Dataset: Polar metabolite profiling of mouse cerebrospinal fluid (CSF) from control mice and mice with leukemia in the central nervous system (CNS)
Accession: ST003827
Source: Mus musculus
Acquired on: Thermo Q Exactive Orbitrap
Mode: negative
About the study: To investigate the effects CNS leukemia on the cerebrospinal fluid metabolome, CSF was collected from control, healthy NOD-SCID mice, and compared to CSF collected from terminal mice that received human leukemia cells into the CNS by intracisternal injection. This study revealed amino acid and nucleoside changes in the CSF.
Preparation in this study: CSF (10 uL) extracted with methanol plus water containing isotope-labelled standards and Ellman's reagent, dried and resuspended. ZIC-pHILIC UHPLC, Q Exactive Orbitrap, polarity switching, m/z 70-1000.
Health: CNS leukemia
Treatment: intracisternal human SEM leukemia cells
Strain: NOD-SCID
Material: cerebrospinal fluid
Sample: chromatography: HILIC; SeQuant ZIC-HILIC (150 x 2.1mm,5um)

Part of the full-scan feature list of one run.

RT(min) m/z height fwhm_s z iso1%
7.61 172.033 5.3e5 19 - -
7.61 195.030 4.7e5 22 - -
7.64 380.987 2.1e6 30 - -
7.64 105.048 2.1e6 6 - -
7.64 141.019 1.6e6 35 - -
7.64 105.014 1.4e6 10 - -
7.64 137.036 9.8e5 62 - -
7.64 170.046 9.6e5 68 - -
7.64 254.999 7.0e5 4 - -
7.64 105.012 6.3e5 8 - -
7.64 320.063 6.0e5 6 - -
7.64 107.999 5.7e5 22 - -
7.64 287.022 4.6e5 11 - -
7.64 169.062 4.2e5 13 - -
7.67 187.073 1.9e6 13 - -
7.67 381.990 5.2e5 5 - -
7.67 164.035 4.9e5 10 - -
7.67 207.030 4.4e5 13 - -
7.67 260.078 4.3e5 5 - -
7.69 341.019 5.1e6 12 1 10
7.69 214.036 2.8e6 16 - -
7.69 131.016 1.3e6 29 - -
7.69 226.018 1.1e6 72 - -
7.69 423.024 9.7e5 14 - -
7.69 254.006 7.6e5 5 - -
7.69 409.069 7.4e5 18 - -
7.69 208.993 7.3e5 35 - -
7.69 105.028 7.2e5 16 - -
7.69 199.991 5.8e5 35 - -
7.69 130.051 4.8e5 18 - -
7.69 185.046 4.7e5 10 - -
7.69 230.067 4.6e5 8 - -
7.71 293.069 6.8e5 14 - -
7.72 211.046 9.5e5 11 - -
7.72 578.056 8.2e5 25 1 14
7.72 148.033 5.4e5 8 - -
7.72 223.046 4.6e5 10 - -
7.72 98.967 4.5e5 10 - -
7.74 221.036 5.2e6 25 - -
7.74 397.042 4.1e5 14 - -
7.75 219.021 2.6e6 25 - -
7.75 219.043 1.8e6 6 - -
7.75 234.992 1.5e6 13 - -
7.75 105.031 6.5e5 16 - -
7.75 237.062 4.6e5 8 - -
7.77 406.068 4.1e6 30 - -
7.77 294.083 1.2e6 24 - -
7.77 273.042 6.5e5 21 - -
7.77 359.044 4.3e5 5 - -
7.79 316.068 4.7e5 35 - -
7.80 104.990 1.9e6 14 - -
7.80 218.944 7.2e5 11 - -
7.80 215.068 4.6e5 6 - -
7.80 503.086 4.5e5 2 - -
7.80 228.051 4.1e5 11 - -
7.83 306.064 3.4e6 20 - -
7.83 80.965 1.9e6 64 - -
7.83 105.048 1.4e6 10 - -
7.83 105.024 1.0e6 40 - -
7.83 330.980 8.2e5 23 - -
7.83 296.063 7.0e5 15 - -
7.83 76.970 6.6e5 37 - -
7.83 193.072 6.2e5 19 - -
7.83 218.067 5.2e5 11 - -
7.83 346.047 4.6e5 18 - -
7.85 233.030 4.7e6 20 - -
7.85 131.018 1.6e6 13 - -
7.85 186.041 1.3e6 38 - -
7.85 345.064 8.0e5 21 - -
7.85 219.118 6.7e5 19 - -
7.85 73.029 6.5e5 6 - -
7.85 193.055 5.1e5 13 - -
7.85 384.079 4.4e5 4 - -
7.85 328.049 4.2e5 8 - -
7.88 347.043 1.8e6 18 - -
7.88 105.024 1.8e6 8 - -
7.88 102.020 1.1e6 16 - -
7.88 151.996 6.4e5 11 - -
7.91 275.022 3.7e6 24 - -
7.91 274.038 2.0e6 25 - -
7.91 306.036 1.5e6 25 - -
7.91 396.971 9.5e5 14 - -
7.91 101.005 7.5e5 24 - -
7.91 105.028 6.1e5 8 - -
7.91 296.013 4.8e5 8 - -
7.91 156.030 4.8e5 6 - -
7.93 426.035 4.7e5 12 - -
7.93 304.036 3.7e6 33 - -
7.93 219.023 2.0e6 25 - -
7.93 297.009 1.4e6 21 - -
7.93 481.101 1.2e6 13 - -
7.93 274.026 1.0e6 24 - -
7.93 118.015 9.3e5 38 - -
7.93 269.030 8.6e5 25 - -
7.93 294.072 8.5e5 11 - -
7.93 551.089 8.4e5 11 - -
7.93 348.075 8.2e5 12 - -
7.93 508.076 5.4e5 8 - -
7.93 234.051 5.4e5 8 - -
7.93 100.988 4.9e5 6 - -
7.93 527.088 4.9e5 21 - -
7.93 485.127 4.7e5 18 - -
7.93 476.086 4.3e5 21 - -
7.93 503.086 4.1e5 2 - -
7.93 244.046 4.1e5 18 - -
7.96 105.016 3.3e6 13 - -
7.96 403.061 2.0e6 20 - -
7.96 319.048 1.9e6 21 - -
7.96 492.082 1.3e6 10 - -
7.96 216.023 1.2e6 21 - -
7.96 232.064 1.1e6 11 - -
7.96 301.057 8.9e5 19 - -
7.96 419.064 8.5e5 17 - -
7.96 232.046 7.7e5 31 - -
7.96 221.030 7.6e5 8 - -
7.96 350.073 7.5e5 14 - -
7.96 272.089 7.5e5 35 - -
7.96 408.096 7.1e5 14 - -
7.96 132.019 6.8e5 22 - -
7.96 425.058 6.3e5 15 - -
7.96 406.045 5.3e5 10 - -
7.96 173.046 5.0e5 24 - -
7.96 169.014 4.9e5 6 - -
7.96 200.057 4.6e5 8 - -
7.96 263.022 4.6e5 8 - -
7.96 275.057 4.6e5 8 - -
7.96 234.034 4.6e5 16 - -
7.96 360.038 4.5e5 20 - -
7.96 617.123 4.5e5 25 - -
7.96 127.040 4.5e5 19 - -
7.96 493.101 4.5e5 21 - -
7.96 292.036 4.3e5 10 - -
7.96 464.087 4.1e5 19 - -
7.99 204.051 3.5e6 32 - -
7.99 206.031 3.5e6 35 - -
7.99 202.036 2.5e6 17 - -
7.99 292.074 1.3e6 10 - -
7.99 170.010 1.2e6 22 - -
7.99 260.059 1.1e6 11 - -
7.99 192.040 1.1e6 24 - -
7.99 278.069 1.0e6 7 - -
7.99 371.044 9.3e5 9 - -
7.99 322.059 9.2e5 11 - -
7.99 321.064 8.6e5 13 - -
7.99 158.046 7.7e5 43 - -
7.99 449.058 6.4e5 10 - -
7.99 213.041 5.9e5 38 - -
7.99 108.000 5.7e5 35 - -
7.99 390.076 5.3e5 13 - -
7.99 399.090 5.1e5 16 - -
7.99 230.067 5.0e5 16 - -
7.99 207.051 4.9e5 10 - -
7.99 370.100 4.7e5 5 - -
7.99 175.025 4.5e5 25 - -
7.99 511.112 4.5e5 8 - -
7.99 404.065 4.5e5 17 - -
8.00 303.052 3.3e6 12 - -
8.00 328.036 1.4e6 14 - -
8.01 162.041 5.3e6 30 - -
8.01 191.039 5.1e6 33 - -
8.01 233.048 4.4e6 33 - -
8.01 437.075 4.2e6 11 1 19
8.01 381.079 3.4e6 17 1 15
8.01 325.998 2.3e6 10 - -
8.01 389.074 2.2e6 21 - -
8.01 293.034 2.0e6 14 - -
8.01 127.999 1.9e6 40 - -
8.01 626.999 1.6e6 15 1 31
8.01 321.083 1.6e6 27 - -
8.01 276.053 1.6e6 13 - -
8.01 331.048 1.2e6 18 - -
8.01 349.059 1.2e6 16 - -
8.01 436.079 1.1e6 13 - -
8.01 270.008 1.1e6 14 - -
8.01 232.051 1.1e6 22 - -
8.01 375.058 1.0e6 27 1 40
8.01 405.085 9.7e5 12 - -
8.01 290.033 8.6e5 17 - -
8.01 422.004 8.6e5 12 - -
8.01 330.036 7.9e5 14 - -
8.01 689.028 7.8e5 14 - -
8.01 391.070 6.8e5 16 - -
8.01 406.081 6.8e5 8 - -
8.01 152.036 6.6e5 30 - -
8.01 387.057 6.6e5 36 1 41
8.01 467.085 6.5e5 8 - -
8.01 122.976 6.1e5 22 - -
8.01 517.065 6.0e5 14 - -
8.01 283.013 5.8e5 5 - -
8.01 625.952 5.8e5 12 - -
8.01 224.003 5.8e5 12 - -
8.01 460.901 5.7e5 41 - -
8.01 435.096 5.7e5 11 - -
8.01 273.025 5.7e5 10 - -
8.01 157.014 5.7e5 18 - -
8.01 415.033 5.7e5 17 - -
8.01 391.089 5.5e5 33 - -
8.01 317.033 5.3e5 11 - -
8.01 522.092 5.1e5 8 - -
8.01 378.086 4.9e5 13 - -
